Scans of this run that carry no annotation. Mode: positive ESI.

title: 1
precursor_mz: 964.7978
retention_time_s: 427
|M/Z|intensity|
|:---|:---|
|574.5168|999|
|964.7966|531|
|413.2667|191|

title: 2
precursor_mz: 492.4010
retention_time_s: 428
|M/Z|intensity|
|:---|:---|
|102.1284|999|
|492.4068|522|
|475.2981|344|
|363.1686|279|
|419.2410|173|
|251.0461|108|
|307.1104|75|
|149.0191|59|
|100.1101|43|
|60.0800|31|

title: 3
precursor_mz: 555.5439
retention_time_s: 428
|M/Z|intensity|
|:---|:---|
|537.5323|999|
|265.2726|314|
|555.5439|267|
|266.2760|240|
|264.2689|157|
|535.5223|128|
|267.2804|79|
|519.5154|78|
|283.2834|37|
|253.2698|37|

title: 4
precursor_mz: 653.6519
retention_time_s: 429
|M/Z|intensity|
|:---|:---|
|653.6508|999|
|536.5337|941|
|534.5259|792|
|102.1284|504|
|552.5336|412|
|264.2674|367|
|554.5421|343|
|535.5262|293|
|265.2756|202|
|553.5276|150|

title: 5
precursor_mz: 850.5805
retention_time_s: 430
|M/Z|intensity|
|:---|:---|
|763.6027|999|
|184.0731|457|
|791.4976|192|
|762.6015|134|
|847.9094|24|
|790.5123|22|
|185.0754|22|
|768.5992|21|

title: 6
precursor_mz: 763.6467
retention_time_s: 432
|M/Z|intensity|
|:---|:---|
|184.0727|999|
|185.0753|438|
|761.1713|108|
|124.9996|74|
|511.3596|31|
|86.0977|28|

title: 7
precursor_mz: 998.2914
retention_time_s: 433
|M/Z|intensity|
|:---|:---|
|998.2855|999|
|371.1014|147|
|355.0701|133|
|445.1205|121|
|963.2565|107|
|429.0916|88|
|503.1088|61|
|341.0190|52|
|281.0490|37|
|519.1364|27|

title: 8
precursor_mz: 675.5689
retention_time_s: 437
|M/Z|intensity|
|:---|:---|
|675.5701|999|
|640.6237|156|
|59.0611|144|
|658.4957|97|

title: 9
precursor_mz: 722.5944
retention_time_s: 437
|M/Z|intensity|
|:---|:---|
|581.5408|999|
|580.5378|145|
|579.5345|119|

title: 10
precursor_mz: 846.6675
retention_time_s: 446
|M/Z|intensity|
|:---|:---|
|788.6178|999|
|846.6672|286|
|184.0736|103|

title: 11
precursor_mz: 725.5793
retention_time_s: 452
|M/Z|intensity|
|:---|:---|
|725.5751|999|
|665.4568|250|
|335.1276|77|
|59.0625|77|
|666.4803|53|
|609.3970|50|
|413.2603|49|
|542.4904|47|
|608.4087|35|
|664.4442|33|

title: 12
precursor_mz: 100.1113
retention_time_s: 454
|M/Z|intensity|
|:---|:---|
|100.1136|999|
|55.0574|933|
|83.0870|823|
|53.0434|85|
|58.0677|44|

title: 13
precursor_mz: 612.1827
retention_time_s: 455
|M/Z|intensity|
|:---|:---|
|612.1823|999|
|357.0680|213|
|577.5085|148|
|355.0696|120|
|356.0677|78|
|576.5070|54|
|314.2794|50|
|283.0488|44|
|338.2736|41|
|221.0842|37|

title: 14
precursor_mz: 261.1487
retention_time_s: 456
|M/Z|intensity|
|:---|:---|
|98.9752|999|
|99.9831|557|
|201.0569|527|
|139.9980|461|
|141.0050|294|
|141.0536|294|
|226.1867|280|
|54.9890|276|
|159.0053|234|
|111.0443|196|

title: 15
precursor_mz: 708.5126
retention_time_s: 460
|M/Z|intensity|
|:---|:---|
|708.5100|999|
|663.4529|558|
|607.3922|261|
|551.3270|157|
|495.2643|133|
|439.2027|30|
|667.2388|18|
|88.1124|17|
|567.5659|12|
|327.0873|6|

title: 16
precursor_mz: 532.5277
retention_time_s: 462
|M/Z|intensity|
|:---|:---|
|532.5314|999|
|515.4125|950|
|151.0965|438|
|329.2155|303|
|143.0154|259|
|515.3578|103|
|333.3007|78|
|89.0607|71|
|133.0849|43|
|403.2332|42|

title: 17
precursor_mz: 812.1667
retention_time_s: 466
|M/Z|intensity|
|:---|:---|
|812.1611|999|
|184.0729|969|
|810.6497|924|
|809.6487|844|
|787.6674|689|
|788.6763|631|
|752.5850|227|
|750.5756|185|
|776.5906|177|
|628.5853|150|

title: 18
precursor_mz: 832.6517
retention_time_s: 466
|M/Z|intensity|
|:---|:---|
|832.6543|999|
|774.6323|137|
|773.5067|117|
|649.5166|103|
|691.5992|56|
|670.6340|47|
|803.1181|41|
|184.0728|36|
|630.6152|34|
|612.6110|32|

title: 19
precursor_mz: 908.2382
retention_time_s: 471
|M/Z|intensity|
|:---|:---|
|908.2393|999|
|355.0719|151|
|371.1041|137|
|445.1200|102|
|429.0901|95|
|341.0196|49|
|836.6680|46|
|281.0493|44|
|297.0811|34|
|813.3597|31|

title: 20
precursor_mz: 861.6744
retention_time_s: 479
|M/Z|intensity|
|:---|:---|
|861.6743|999|
|803.6940|554|
|823.6687|115|
|184.0741|111|
|831.6412|77|
|802.6042|77|
|802.6629|67|
|678.6155|62|
|764.5926|45|
|802.1069|39|

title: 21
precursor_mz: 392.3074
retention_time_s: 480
|M/Z|intensity|
|:---|:---|
|149.0228|999|
|150.0257|511|
|167.0330|149|
|280.1631|77|
|168.0365|65|
|71.0867|35|
|279.1599|35|
|113.1320|21|
|57.0727|20|
|262.1482|19|

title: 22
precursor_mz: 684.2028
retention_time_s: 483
|M/Z|intensity|
|:---|:---|
|684.2024|999|
|429.0885|335|
|341.0181|220|
|355.0698|148|
|221.0835|57|
|281.0511|40|
|207.0316|31|
|266.9973|30|
|400.9844|28|
|147.0648|19|

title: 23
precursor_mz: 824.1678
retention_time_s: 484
|M/Z|intensity|
|:---|:---|
|764.5909|999|
|640.5990|677|
|824.1624|156|
|765.5931|153|
|641.6013|88|
|618.6223|33|
|821.0655|20|
|600.6105|20|
|184.0755|17|
|780.5421|17|

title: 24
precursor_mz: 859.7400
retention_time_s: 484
|M/Z|intensity|
|:---|:---|
|801.6823|999|
|184.0724|170|
|800.5375|36|
|772.6038|22|
|783.6765|17|
|758.5635|16|
|676.5390|15|
|776.5582|12|
|758.5864|12|
|829.6389|11|

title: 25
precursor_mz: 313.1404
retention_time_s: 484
|M/Z|intensity|
|:---|:---|
|149.0230|999|
|91.0554|771|
|205.0857|280|
|296.1900|94|
|88.1123|26|
|65.0386|24|
|121.0319|20|
|72.0814|15|

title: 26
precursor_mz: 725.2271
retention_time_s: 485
|M/Z|intensity|
|:---|:---|
|725.2291|999|
|59.0621|115|
|335.1206|114|
|643.5265|95|
|413.2726|38|
|665.4713|35|
|666.4841|33|
|542.4800|23|
|413.2499|15|
|665.4903|13|

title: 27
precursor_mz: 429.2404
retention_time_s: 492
|M/Z|intensity|
|:---|:---|
|429.2406|999|
|165.0892|95|
|88.1148|33|
|102.1335|24|
|191.1096|18|
|137.0876|15|
|205.1242|14|
|201.1212|14|
|177.0891|13|
|205.1151|9|

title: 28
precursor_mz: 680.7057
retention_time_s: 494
|M/Z|intensity|
|:---|:---|
|663.4549|999|
|607.3925|297|
|495.2656|193|
|551.3277|192|
|680.7003|72|
|439.2021|41|
|617.6204|16|
|663.5309|15|
|88.1113|12|
|383.1335|10|

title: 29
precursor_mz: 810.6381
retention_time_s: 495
|M/Z|intensity|
|:---|:---|
|669.6190|999|
|184.0729|378|
|751.5206|27|

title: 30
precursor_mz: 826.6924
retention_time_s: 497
|M/Z|intensity|
|:---|:---|
|815.6994|999|
|778.6019|243|
|184.0729|211|
|654.6138|98|
|816.6998|38|
|436.3468|21|
|767.5713|13|

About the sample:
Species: Rattus norvegicus
Sex: Male
Treatment: untrained control
Time: 14 week of age
Material: plasma
Strain: low capacity runner (LCR)
Method: RP LC-QTOF
Project: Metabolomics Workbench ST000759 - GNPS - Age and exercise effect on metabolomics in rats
